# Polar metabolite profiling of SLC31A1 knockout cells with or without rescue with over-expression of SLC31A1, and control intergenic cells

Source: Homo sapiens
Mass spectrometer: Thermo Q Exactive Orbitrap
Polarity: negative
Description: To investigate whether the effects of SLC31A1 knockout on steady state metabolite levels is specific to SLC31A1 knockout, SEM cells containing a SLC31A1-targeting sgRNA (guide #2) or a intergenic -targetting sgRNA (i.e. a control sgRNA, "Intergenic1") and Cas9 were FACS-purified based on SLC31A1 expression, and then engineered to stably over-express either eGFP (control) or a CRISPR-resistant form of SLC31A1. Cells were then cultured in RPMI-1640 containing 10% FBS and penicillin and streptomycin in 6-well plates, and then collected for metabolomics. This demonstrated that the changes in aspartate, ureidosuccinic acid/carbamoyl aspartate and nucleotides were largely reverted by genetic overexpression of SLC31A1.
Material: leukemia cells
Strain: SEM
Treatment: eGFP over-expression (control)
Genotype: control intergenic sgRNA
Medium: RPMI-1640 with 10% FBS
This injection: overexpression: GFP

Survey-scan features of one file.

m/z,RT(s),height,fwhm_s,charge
146.046,386,2.7e5,22,-
428.932,387,6.2e5,57,-
301.020,387,3.2e5,33,-
154.058,389,1.6e6,26,-
154.014,389,5.3e5,19,-
168.012,389,3.3e5,27,-
410.960,389,2.7e5,5,-
152.035,390,2.8e5,19,-
153.992,392,3.7e5,10,-
151.994,392,3.4e5,33,-
395.168,392,2.9e5,13,-
258.921,392,2.7e5,29,-
122.025,394,7.6e5,6,-
129.039,394,6.7e5,32,-
183.013,394,5.4e5,64,-
198.041,394,4.6e5,30,-
394.751,394,3.6e5,6,-
117.019,395,3.4e5,18,-
568.982,395,3.1e5,36,-
498.951,398,5.0e5,26,1
292.964,400,2.6e5,61,-
72.993,402,1.4e6,45,-
122.025,402,7.5e5,5,-
151.981,402,4.2e5,14,-
456.939,402,2.9e5,18,-
856.882,402,2.7e5,27,-
155.010,405,4.6e5,6,-
599.951,405,3.2e5,35,-
75.009,406,9.0e5,27,-
134.047,406,3.9e5,16,-
72.993,408,1.7e6,11,-
173.009,408,6.2e5,34,-
148.994,410,1.2e6,21,-
261.042,411,3.4e6,3,-
137.104,411,2.6e6,6,-
343.967,411,2.3e6,3,-
398.956,411,2.2e6,3,1
394.756,411,2.1e6,4,-
372.957,411,2.1e6,3,-
181.992,411,2.0e6,6,-
245.015,411,1.9e6,3,-
107.991,411,1.9e6,6,-
321.985,411,1.6e6,4,-
395.168,411,1.6e6,6,-
151.981,411,1.4e6,6,-
834.901,411,1.4e6,6,-
185.969,411,1.2e6,6,-
316.040,411,1.1e6,5,-
427.940,411,1.0e6,42,-
494.889,411,9.2e5,4,-
432.919,411,8.8e5,3,-
148.044,411,7.6e5,6,-
246.023,411,6.8e5,3,-
203.083,411,6.5e5,5,-
99.006,411,6.0e5,35,-
380.987,411,5.5e5,4,-
379.007,411,4.8e5,4,-
199.991,411,4.1e5,16,-
219.969,411,3.9e5,6,-
151.994,411,3.8e5,14,-
270.102,411,3.5e5,17,-
141.017,413,1.0e6,24,-
299.966,413,3.7e5,22,-
201.025,414,1.0e6,19,-
297.883,416,4.6e5,69,-
495.976,416,4.3e5,30,-
434.128,418,1.7e6,10,1
100.004,418,1.1e6,16,-
279.060,418,6.8e5,3,-
344.977,418,2.9e5,8,-
163.025,419,2.4e6,11,-
365.010,419,1.3e6,11,-
295.885,419,7.7e5,43,-
466.002,419,7.5e5,7,-
335.043,419,5.6e5,8,-
123.902,419,3.9e5,16,-
260.046,419,3.5e5,6,-
307.048,419,3.4e5,9,-
632.998,419,3.3e5,4,-
261.042,420,9.9e5,6,-
569.976,420,5.3e5,5,1
752.972,421,3.6e6,8,1
128.038,421,2.5e6,6,-
760.964,421,2.4e6,10,1
130.014,421,2.1e6,8,-
378.988,421,2.1e6,6,1
744.986,421,2.0e6,8,-
774.960,421,1.9e6,8,1
117.019,421,1.8e6,21,-
782.946,421,1.8e6,10,1
291.008,421,1.7e6,8,-
389.012,421,1.7e6,5,1
173.009,421,1.5e6,10,-
291.053,421,1.3e6,6,-
91.249,421,1.2e6,8,-
318.064,421,1.2e6,3,-
128.041,421,1.1e6,8,-
128.040,421,1.1e6,8,-
129.019,421,1.0e6,18,-
150.017,421,9.3e5,10,-
